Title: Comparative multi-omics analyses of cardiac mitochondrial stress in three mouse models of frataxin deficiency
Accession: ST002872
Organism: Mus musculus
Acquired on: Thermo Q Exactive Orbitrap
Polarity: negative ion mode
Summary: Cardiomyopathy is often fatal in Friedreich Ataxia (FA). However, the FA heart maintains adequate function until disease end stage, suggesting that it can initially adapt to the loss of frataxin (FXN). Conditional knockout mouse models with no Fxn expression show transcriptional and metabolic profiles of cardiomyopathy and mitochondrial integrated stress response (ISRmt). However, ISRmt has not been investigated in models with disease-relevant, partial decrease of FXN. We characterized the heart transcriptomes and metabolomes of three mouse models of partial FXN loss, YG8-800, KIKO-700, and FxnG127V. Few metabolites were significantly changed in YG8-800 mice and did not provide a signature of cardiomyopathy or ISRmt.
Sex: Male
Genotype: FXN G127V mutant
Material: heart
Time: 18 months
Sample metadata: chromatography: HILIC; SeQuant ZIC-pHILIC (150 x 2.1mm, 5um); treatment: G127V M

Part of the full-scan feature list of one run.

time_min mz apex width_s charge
11.75 178.014 4.5e4 419 -
11.75 150.001 3.9e4 27 -
11.75 130.014 2.3e4 56 -
11.75 127.076 2.0e4 13 -
11.77 143.976 6.4e4 15 -
11.77 501.075 6.0e4 15 -
11.77 464.052 4.9e4 11 -
11.77 231.062 4.9e4 14 -
11.77 303.023 4.6e4 11 -
11.77 132.041 3.9e4 14 -
11.77 479.093 3.7e4 17 -
11.77 132.018 3.3e4 15 -
11.77 230.007 3.2e4 15 -
11.77 636.198 3.1e4 13 -
11.77 89.044 3.0e4 22 -
11.77 480.015 2.7e4 9 -
11.77 116.007 2.6e4 9 -
11.77 111.045 2.5e4 10 -
11.77 125.900 2.2e4 44 -
11.77 442.056 2.1e4 9 -
11.77 137.940 2.0e4 49 -
11.77 152.071 1.7e4 18 -
11.77 160.025 1.7e4 9 -
11.77 121.004 1.6e4 24 -
11.77 145.025 1.4e4 10 -
11.79 231.955 9.7e4 15 -
11.79 131.991 9.7e4 10 -
11.79 303.014 3.8e4 11 -
11.79 261.073 2.8e4 12 -
11.79 420.075 2.3e4 9 -
11.79 483.077 2.1e4 10 -
11.79 158.126 2.1e4 14 -
11.79 138.039 2.1e4 15 -
11.79 135.038 1.9e4 10 -
11.79 113.026 1.3e4 27 -
11.81 324.996 4.3e4 13 -
11.81 309.019 3.7e4 13 -
11.81 162.041 3.0e4 22 -
11.81 464.037 2.0e4 9 -
11.81 274.104 1.9e4 6 -
11.81 131.823 1.7e4 10 -
11.81 205.025 1.6e4 17 -
11.81 137.010 1.5e4 12 -
11.84 229.998 7.2e4 17 -
11.84 214.021 6.1e4 17 -
11.84 331.013 5.8e4 13 -
11.84 251.989 5.5e4 18 -
11.84 407.008 2.4e4 9 -
11.84 168.066 2.1e4 94 -
11.84 203.067 1.5e4 9 -
11.84 169.025 1.5e4 19 -
11.86 189.989 3.9e4 18 -
11.86 312.001 2.6e4 8 -
11.86 305.995 2.2e4 14 -
11.86 211.971 2.1e4 5 -
11.86 112.012 1.3e4 7 -
11.88 236.015 1.1e5 9 -
11.88 99.006 1.0e5 54 -
11.88 247.049 8.6e4 15 -
11.88 174.992 6.1e4 60 -
11.88 217.008 5.2e4 17 -
11.88 242.052 4.2e4 8 -
11.88 278.981 2.1e4 7 -
11.88 191.010 1.5e4 8 -
11.88 110.044 1.5e4 9 -
11.90 116.928 8.3e4 10 -
11.90 217.030 8.1e4 8 -
11.90 308.099 6.2e4 13 -
11.90 203.023 4.9e4 92 -
11.90 223.020 3.4e4 9 -
11.90 283.029 3.4e4 10 -
11.90 299.006 3.4e4 9 -
11.90 230.022 2.8e4 14 -
11.90 116.972 2.8e4 29 -
11.90 177.048 2.0e4 8 -
11.92 326.026 1.1e5 7 -
11.92 194.906 1.0e5 20 -
11.92 225.061 5.6e4 18 -
11.92 357.104 4.8e4 8 -
11.92 348.008 3.5e4 5 -
11.92 324.087 2.1e4 8 -
11.92 168.005 2.0e4 25 -
11.92 109.008 1.6e4 9 -
11.94 478.090 6.9e4 17 -
11.94 212.962 6.4e4 6 -
11.94 335.012 3.9e4 19 -
11.94 274.991 2.5e4 5 -
11.94 290.965 2.4e4 18 -
11.94 127.996 1.6e4 10 -
11.97 351.070 4.9e4 8 -
11.97 228.965 3.4e4 19 -
11.97 348.909 2.2e4 13 -
11.97 169.098 2.1e4 54 -
11.97 440.986 2.0e4 11 -
11.97 241.217 1.7e4 13 -
11.99 518.069 8.5e4 15 -
11.99 558.997 7.0e4 11 -
11.99 258.038 6.4e4 14 -
11.99 261.002 4.2e4 14 -
11.99 386.984 3.4e4 15 -
